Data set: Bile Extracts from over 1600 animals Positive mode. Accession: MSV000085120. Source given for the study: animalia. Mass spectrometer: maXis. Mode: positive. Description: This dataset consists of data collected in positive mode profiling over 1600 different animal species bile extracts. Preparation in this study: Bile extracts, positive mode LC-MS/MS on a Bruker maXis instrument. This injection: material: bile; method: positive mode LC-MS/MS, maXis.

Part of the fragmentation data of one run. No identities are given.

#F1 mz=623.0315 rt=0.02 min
mz	269.9397	289.9412	290.9304	291.9394	331.9529	333.9472	351.9579	353.9528	393.9722	395.9604	413.9763	415.9761	455.9883	457.9837	475.9951	477.9882	478.9833	540.0054	541.0123	558.0165	559.0139	623.0322
norm. int.	4	9	4	4	11	5	8	6	21	4	13	14	21	6	22	39	6	95	10	36	5	100

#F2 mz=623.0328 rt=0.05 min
mz	245.9382	287.9473	289.9391	329.9565	331.9533	333.9446	351.9598	353.9544	393.9706	413.9771	414.9697	415.9708	455.9869	457.9831	475.9942	477.9890	478.9848	540.0076	541.0071	558.0179	559.0217	623.0320
norm. int.	4	5	9	5	15	4	7	6	22	15	5	12	20	8	20	38	4	100	11	32	5	98

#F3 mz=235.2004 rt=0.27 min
mz	104.1073	105.1126	110.0715	119.0313	120.0836	126.0568	136.0501	138.0529	144.0627	146.0607	170.0650	175.1263	181.9991	184.0114	184.9965	185.0207	186.0097	186.9954	192.0546	200.1266	207.0233	217.0570
norm. int.	100	6	15	3	5	4	3	4	5	4	3	3	13	34	3	5	3	3	3	3	4	3

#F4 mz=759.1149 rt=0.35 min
mz	121.0638	122.0667	138.0629	138.0877	169.9712	244.0850	539.9870	621.9274	622.0278	623.0300	624.0144	624.0814
norm. int.	29	2	2	14	2	2	4	12	100	17	2	2

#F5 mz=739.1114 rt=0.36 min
mz	100.0724	100.0897	101.0584	116.0678	118.0633	118.0858	119.0872	169.9948	225.9877	244.0825	299.0647	310.9728	328.9524	342.0939	392.0515	474.1316	602.0316	622.0339	623.0107	623.0472	625.0435	683.1166
norm. int.	11	7	61	7	12	100	16	6	6	5	5	6	5	8	6	5	6	70	10	11	5	8

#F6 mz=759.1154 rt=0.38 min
mz	121.0649	122.0692	138.0911	540.0064	621.8693	622.0298	623.0326	624.0319
norm. int.	41	5	9	3	3	100	13	4

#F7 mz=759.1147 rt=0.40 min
mz	121.0642	122.0663	138.0918	540.0090	622.0298	623.0341	624.0368
norm. int.	37	4	11	4	100	16	3

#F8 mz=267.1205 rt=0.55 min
mz	95.0552	100.0742	103.0553	120.0805	121.0762	136.0577	136.0738	138.0082	149.0543	166.0901	167.0358	167.0918	169.0651	169.9867	175.9476	176.0701	178.0161	186.0611	204.0625	212.0851	250.1445	257.1391
norm. int.	6	10	17	100	13	10	9	5	5	18	6	7	6	5	5	29	5	14	23	6	5	12

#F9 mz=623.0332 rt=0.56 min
mz	287.9466	289.9415	290.9290	292.9236	311.9461	331.9513	333.9489	351.9612	393.9683	395.9678	413.9752	414.9649	415.9727	455.9863	457.9833	475.9959	477.9923	540.0056	541.0049	558.0181	559.0146	623.0327
norm. int.	7	7	8	5	5	13	6	11	23	5	15	5	15	20	7	20	42	100	13	31	5	92

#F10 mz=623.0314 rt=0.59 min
mz	269.9382	289.9410	291.9393	329.9591	331.9429	351.9610	352.9437	353.9493	373.9618	393.9687	413.9757	415.9742	455.9877	457.9801	475.9923	477.9888	478.9783	540.0055	541.0065	558.0145	559.0190	623.0336
norm. int.	6	7	7	5	10	12	4	5	5	27	19	18	22	10	29	49	5	100	11	36	5	99

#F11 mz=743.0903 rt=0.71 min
mz	105.0693	118.0893	122.0604	122.0947	244.0746	350.1350	357.8363	384.1699	412.9051	413.9792	477.9836	621.9404	622.0270	623.0275	623.9633	624.0211	643.9120	644.0105	645.0242
norm. int.	14	3	4	4	3	3	4	3	3	4	3	12	100	11	4	6	3	26	6

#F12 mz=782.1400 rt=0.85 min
mz	144.0818	145.0814	146.0893	149.0134	161.1130	165.0514	309.0923	371.1914	622.0293
norm. int.	100	12	5	4	6	4	4	4	16

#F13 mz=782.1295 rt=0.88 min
mz	144.0513	144.0821	145.0868	147.0836	156.0679	161.1065	479.0153	571.2844	621.9706	622.0310	633.0968	639.9766
norm. int.	11	100	15	3	4	15	4	4	6	18	3	4

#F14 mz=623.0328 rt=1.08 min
mz	125.9904	289.9436	291.9384	311.9447	331.9534	351.9585	352.9464	353.9547	393.9693	395.9657	413.9749	415.9704	455.9852	457.9886	475.9907	477.9876	478.9908	540.0059	541.0062	558.0183	559.0132	623.0322
norm. int.	4	8	4	5	13	9	5	5	22	6	17	11	20	7	21	37	5	100	13	34	4	92

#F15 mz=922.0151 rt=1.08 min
mz	299.0442	677.9983	789.9944	922.0175
norm. int.	3	3	7	100

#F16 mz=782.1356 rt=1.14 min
mz	144.0800	145.0853	146.0822	161.1133	162.1166	622.0263	623.0367
norm. int.	100	15	3	6	3	13	3

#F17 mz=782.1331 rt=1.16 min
mz	143.0698	144.0805	145.0834	161.1076	622.0248	623.0169
norm. int.	2	100	14	8	10	3

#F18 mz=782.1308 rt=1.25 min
mz	144.0807	145.0841	161.1085	162.1108	622.0261	623.0042	623.0382
norm. int.	100	13	9	2	16	2	3

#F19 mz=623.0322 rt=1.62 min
mz	204.9756	269.9385	289.9431	291.9401	329.9561	331.9545	333.9450	351.9626	353.9554	393.9675	395.9725	413.9743	415.9711	455.9866	457.9841	475.9954	477.9892	478.9912	540.0055	541.0079	558.0166	623.0319
norm. int.	5	6	9	5	5	11	4	10	4	23	5	15	16	23	9	24	41	6	100	10	40	97

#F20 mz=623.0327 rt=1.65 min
mz	269.9404	287.9493	289.9444	290.9262	291.9397	329.9539	331.9512	351.9590	373.9652	393.9701	413.9778	415.9735	455.9878	457.9822	475.9947	477.9902	478.9895	540.0054	541.0043	558.0179	559.0195	623.0325
norm. int.	5	6	6	5	6	5	11	9	5	22	18	17	22	8	23	42	4	100	12	34	5	87

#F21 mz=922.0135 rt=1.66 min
mz	256.1297	287.1005	606.4481	649.8804	677.9713	678.9701	922.0136
norm. int.	2	2	3	3	3	3	100

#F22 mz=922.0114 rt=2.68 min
mz	169.1021	186.0724	204.0880	300.9593	300.9955	301.0725	302.0127	302.0743	303.0699	304.0290	414.9336	644.0331	677.9988	922.0129
norm. int.	3	3	5	3	5	100	3	15	7	3	3	3	4	91

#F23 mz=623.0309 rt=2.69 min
mz	245.9385	287.9477	289.9418	290.9293	291.9403	329.9558	331.9516	351.9609	353.9532	373.9637	393.9722	413.9752	415.9727	455.9884	457.9789	475.9944	477.9896	540.0052	541.0091	558.0172	559.0218	623.0341
norm. int.	6	5	7	5	5	5	11	7	7	6	28	18	12	23	7	24	40	100	14	37	5	91

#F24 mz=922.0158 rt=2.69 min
mz	199.1189	207.0818	226.0262	301.0687	302.0272	302.0744	303.0625	360.0479	409.2146	588.2281	643.9541	644.0129	790.0050	796.6246	922.0150
norm. int.	3	3	7	77	3	10	3	3	3	3	3	5	4	3	100

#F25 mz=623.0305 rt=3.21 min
mz	125.9927	269.9356	289.9430	290.9292	291.9348	311.9435	331.9529	351.9586	353.9566	393.9703	395.9711	413.9774	415.9717	455.9887	457.9816	475.9959	477.9894	478.9840	540.0071	541.0052	558.0168	623.0323
norm. int.	6	5	7	5	7	5	13	10	6	25	5	14	16	19	5	23	39	4	100	13	33	88

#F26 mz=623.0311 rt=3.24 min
mz	269.9380	287.9485	289.9443	290.9297	329.9563	331.9543	333.9490	351.9589	353.9603	373.9670	393.9671	413.9731	415.9724	455.9885	457.9852	475.9928	477.9879	540.0064	541.0066	558.0160	559.0184	623.0330
norm. int.	5	4	10	5	5	14	5	10	5	5	23	14	19	22	7	20	40	100	14	42	6	97

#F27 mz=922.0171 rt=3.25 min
mz	173.0753	204.0842	238.1012	272.2649	306.1061	443.1720	464.1567	565.9481	677.9180	684.0808	688.2256	789.9847	922.0208
norm. int.	3	3	3	4	4	3	3	3	3	3	3	4	100

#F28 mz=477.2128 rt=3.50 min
mz	98.0984	105.0710	120.0781	137.0580	158.0764	165.0992	175.0751	185.0886	185.1596	195.0995	219.1468	224.0211	226.1074	229.1534	230.1302	230.1575	255.1162	263.1021	266.1311	317.1206	328.1140	341.1546
norm. int.	6	7	20	7	7	6	12	7	12	9	18	7	6	100	6	7	6	9	6	6	9	7

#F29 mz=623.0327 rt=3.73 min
mz	125.9934	269.9335	289.9427	311.9453	329.9580	331.9530	351.9618	373.9625	391.9799	393.9677	395.9681	413.9783	415.9745	455.9843	457.9832	475.9939	477.9890	478.9820	540.0066	541.0061	558.0170	623.0318
norm. int.	5	5	10	5	7	12	11	5	5	26	5	17	18	23	7	27	48	5	100	13	37	96

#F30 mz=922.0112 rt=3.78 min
mz	143.8545	304.9729	374.8627	421.2301	447.2399	461.0681	585.1470	663.8843	677.9919	807.9484	862.2031	922.0095
norm. int.	3	4	3	3	3	3	3	3	3	3	3	100

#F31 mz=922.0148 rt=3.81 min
mz	185.8082	208.0579	211.0544	238.9837	299.1816	301.0984	301.1223	301.1656	411.2691	554.0486	560.2208	560.2864	561.2416	634.1312	677.9958	789.9802	795.0500	810.1575	922.0149
norm. int.	3	4	4	3	4	3	5	4	3	3	5	3	3	5	4	4	4	3	100

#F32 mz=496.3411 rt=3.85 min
mz	105.0528	126.0228	157.1069	183.1137	185.1338	197.1297	198.1394	199.1516	208.0568	215.1300	235.1463	253.1660	306.1898	317.2295	335.2403	371.2528	394.2713	466.2361	493.3087	494.2464	494.3172	496.3442
norm. int.	7	9	9	7	7	9	8	7	9	9	15	10	7	8	9	9	10	7	18	8	57	100

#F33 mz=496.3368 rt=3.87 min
mz	150.0555	157.0994	165.1347	172.0984	195.0900	199.1387	208.0616	213.1667	224.1375	227.0964	227.1833	232.1383	253.1847	279.1745	345.1259	372.0221	382.2058	493.2851	493.3189	494.1564	494.3257	496.3340
norm. int.	3	2	3	3	2	4	4	2	2	2	4	2	3	3	3	2	3	4	3	4	48	100

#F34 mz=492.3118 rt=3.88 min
mz	96.0819	109.0827	123.0529	167.0227	197.1386	201.1599	209.1351	232.1299	243.1720	261.1686	318.1201	326.1310	360.9653	364.1462	365.1261	375.2653	378.2240	394.2238	434.1937	490.3520	492.3059
norm. int.	15	16	17	22	27	23	18	20	44	14	15	24	15	18	15	19	16	16	19	14	100

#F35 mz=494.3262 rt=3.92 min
mz	178.0507	183.1157	190.0518	197.1304	210.1403	233.1481	244.1010	280.0981	311.1842	458.2374	476.2488	477.2551	492.3031	494.3246
norm. int.	2	1	1	1	1	1	1	1	1	1	1	1	2	100

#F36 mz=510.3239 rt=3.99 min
mz	108.0912	120.0612	126.0224	159.1218	185.8601	190.0868	194.9355	243.1299	270.1895	275.1775	295.1973	305.2220	333.2100	352.2564	369.2440	401.2748	487.1845	495.2708	508.2935	508.3401	508.3795	510.3264
norm. int.	4	4	6	6	4	4	4	5	4	4	4	5	5	6	8	4	7	5	6	4	4	100

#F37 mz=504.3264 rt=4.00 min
mz	95.0909	120.0633	123.1107	144.0977	177.1315	186.0612	206.1205	215.1427	217.0218	227.1550	233.1501	236.0354	293.1236	296.2479	324.2378	325.1121	468.3042	486.3222	487.3290	502.1751	502.3623	504.3288
norm. int.	6	7	6	6	6	8	6	8	6	7	14	7	6	6	6	9	23	30	19	9	6	100

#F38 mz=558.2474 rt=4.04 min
mz	135.1164	156.0713	165.1700	183.1658	187.0545	212.0741	285.0695	294.1727	299.1349	326.1552	331.1704	333.1210	339.0789	502.2462	522.2334	524.3154	538.3181	539.2432	540.2200	542.3566	556.3123	558.2508
norm. int.	3	3	3	3	3	3	3	3	4	3	3	2	3	3	6	6	3	4	3	7	3	100

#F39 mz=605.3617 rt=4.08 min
mz	96.0813	200.1009	234.1456	246.9797	255.0950	313.0570	315.1373	317.1335	317.1604	411.2214	475.1932	479.3358	480.3396	481.3073	481.3526	482.3574	568.2146	585.3776	587.3614	588.3232	603.3372	605.3669
norm. int.	4	9	4	4	4	5	5	3	4	4	4	4	35	7	11	8	3	4	9	4	7	100

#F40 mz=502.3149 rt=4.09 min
mz	137.0866	149.1317	198.0859	202.0803	211.1467	258.1327	307.0955	322.2154	337.2552	443.2487	464.2231	466.2799	481.2296	482.3009	484.2400	484.3042	485.3168	499.3079	499.3655	500.2397	500.3461	502.3144
norm. int.	6	6	7	6	8	9	6	7	7	7	7	8	8	9	10	18	8	9	38	11	22	100

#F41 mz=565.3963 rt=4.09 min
mz	133.0897	139.0632	156.0839	158.0922	175.1206	183.1192	188.0729	191.1805	197.0632	227.1807	243.1647	289.0529	309.2189	337.2477	338.2632	385.2340	389.2397	444.2472	494.2953	520.1863	563.2792	565.3909
norm. int.	5	4	7	14	7	5	4	5	5	6	4	6	4	8	5	4	4	4	5	4	8	100

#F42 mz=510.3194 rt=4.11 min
mz	102.0446	120.0789	130.0865	135.0693	177.0639	219.1201	235.1373	237.1638	252.0900	253.2071	335.2241	376.2038	385.1300	412.2443	442.2734	455.2513	463.2119	499.2619	508.3396	510.3193
norm. int.	1	2	1	1	2	2	1	1	2	2	1	1	1	1	1	1	1	1	6	100

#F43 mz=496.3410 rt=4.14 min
mz	478.3304	494.3257	496.3406
norm. int.	1	2	100

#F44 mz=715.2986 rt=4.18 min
mz	148.0495	178.0879	261.0947	273.1527	278.0614	300.0730	337.1154	338.1201	339.0861	339.1350	340.1183	349.1955	360.1881	366.1716	369.0035	369.1403	370.1411	371.1208	371.1567	443.1285	466.1582	589.2255
norm. int.	3	3	4	8	3	3	100	27	4	18	4	5	4	4	4	41	6	5	12	3	4	4

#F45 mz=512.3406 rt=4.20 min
mz	227.1357	478.3366	496.2965	496.3419	510.3176	512.3341
norm. int.	1	1	1	2	3	100

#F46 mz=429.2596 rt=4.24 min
mz	117.0626	122.0651	152.0683	161.1415	164.1423	204.1377	241.0938	245.1834	253.1990	255.1932	282.0933	309.1743	313.0901	337.1048	339.1049	339.2716	353.2221	357.2698	410.2270	416.1124	427.2648	429.2637
norm. int.	4	4	5	4	7	4	4	4	5	7	4	4	4	6	5	5	7	4	4	4	12	100

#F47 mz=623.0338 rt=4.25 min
mz	287.9512	289.9428	290.9263	291.9403	331.9498	333.9472	351.9593	373.9651	391.9707	393.9695	395.9581	413.9767	415.9732	455.9891	457.9801	475.9900	477.9879	478.9804	540.0054	541.0116	558.0213	623.0305
norm. int.	5	9	6	5	12	5	8	5	5	25	6	16	16	23	6	25	38	7	100	11	36	95

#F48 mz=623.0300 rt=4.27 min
mz	125.9908	269.9366	287.9493	289.9415	291.9424	311.9464	331.9565	333.9507	351.9593	373.9622	393.9698	413.9766	415.9755	455.9863	457.9856	475.9952	477.9892	478.9853	540.0057	541.0089	558.0166	623.0323
norm. int.	7	6	5	8	5	5	13	5	11	6	26	13	12	19	7	24	45	7	100	12	33	95

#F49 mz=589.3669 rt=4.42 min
mz	184.1061	276.0388	302.2156	374.0342	420.2038	462.3408	463.3326	464.2901	464.3545	465.3525	466.3368	520.2604	520.2983	520.3313	538.2108	556.2453	570.3140	571.3679	574.2754	587.3041	587.3716	589.3673
norm. int.	8	8	7	6	6	22	11	14	42	13	8	6	8	6	7	7	8	11	8	7	14	100

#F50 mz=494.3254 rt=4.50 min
mz	121.0969	140.0703	145.0985	197.1341	199.1073	215.1852	227.1260	255.1499	285.1950	309.2604	319.2372	325.2480	337.2440	355.2689	372.1867	378.1623	389.1986	449.2296	462.2701	474.1939	480.2866	494.3281
norm. int.	6	4	5	4	4	4	4	5	4	13	4	4	5	9	4	4	3	4	5	4	5	100

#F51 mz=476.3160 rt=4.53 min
mz	121.0645	133.1052	134.0581	149.0879	185.1624	191.1489	200.0251	227.1466	276.1916	290.1938	357.1859	358.1916	432.2870	437.2234	441.3897	447.2610	458.2386	460.2403	473.2048	476.3136
norm. int.	2	3	3	3	3	2	3	3	3	3	2	2	3	2	5	3	4	3	3	100

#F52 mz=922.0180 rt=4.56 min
mz	372.2774	430.2835	431.2769	462.3067	488.2509	517.2285	711.2252	789.9922	922.0192
norm. int.	5	13	5	5	6	7	5	7	100

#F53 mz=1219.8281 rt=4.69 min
mz	271.1677	335.2352	353.2455	354.2490	371.2561	372.2587	389.2670	390.2705	391.2740	407.2772	408.2804	409.2857	795.5468	813.5528	814.5560
norm. int.	2	6	45	11	26	7	73	21	4	100	26	4	2	15	8

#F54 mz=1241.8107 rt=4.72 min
mz	355.2574	390.2726	407.2144	407.2775	408.2053	408.2768	424.3025	425.3037	427.1974	427.2385	429.2602	430.2558	447.2711	448.2822	470.2817	546.2791	833.5169	835.4719	835.5292	836.3994	836.4612	836.5340
norm. int.	3	4	3	20	4	10	7	6	4	6	100	21	8	4	6	3	3	8	18	3	3	8

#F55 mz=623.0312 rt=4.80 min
mz	125.9902	269.9420	289.9443	290.9250	311.9477	329.9578	331.9530	333.9478	349.9658	351.9567	353.9551	393.9695	413.9726	415.9723	455.9858	457.9816	475.9946	477.9908	540.0061	541.0068	558.0142	623.0317
norm. int.	5	5	6	5	5	5	10	5	5	9	6	24	14	16	20	8	26	37	95	10	37	100

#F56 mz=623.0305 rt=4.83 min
mz	125.9887	289.9378	290.9234	291.9414	311.9490	331.9563	333.9527	351.9615	393.9708	395.9690	413.9739	415.9708	455.9868	457.9808	475.9899	477.9885	478.9782	540.0058	541.0073	558.0146	559.0261	623.0320
norm. int.	6	5	5	5	4	13	5	8	26	6	13	17	16	6	21	38	4	100	12	32	5	97

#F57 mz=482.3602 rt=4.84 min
mz	464.3518	480.3450	482.3605
norm. int.	1	11	100

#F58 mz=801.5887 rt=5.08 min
mz	184.0748	227.1419	245.1528	247.1692	319.2398	327.2681	337.2534	355.2610	356.2658	357.2737	371.2595	373.2726	374.2738	391.2885	409.2278	413.2641
norm. int.	3	2	6	3	2	5	4	100	27	5	2	29	9	4	2	4

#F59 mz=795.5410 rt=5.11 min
mz	155.0815	173.0953	183.1224	293.1916	311.1583	311.2009	333.2152	351.2354	355.2594	369.2395	370.2429	371.2559	373.2789	387.2509	388.2552	389.2119	389.2614	409.2307	410.2395	411.2416	413.2602
norm. int.	4	4	2	4	2	20	3	7	10	94	22	6	3	100	28	3	8	39	13	3	3

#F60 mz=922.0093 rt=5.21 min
mz	301.1363	313.1864	359.0160	411.2292	431.2634	453.2591	492.2666	511.2209	511.3015	512.1953	512.3072	530.3376	603.2068	735.0047	737.2029	789.9955	922.0206
norm. int.	7	5	6	6	9	6	6	15	15	9	11	9	5	7	6	15	100
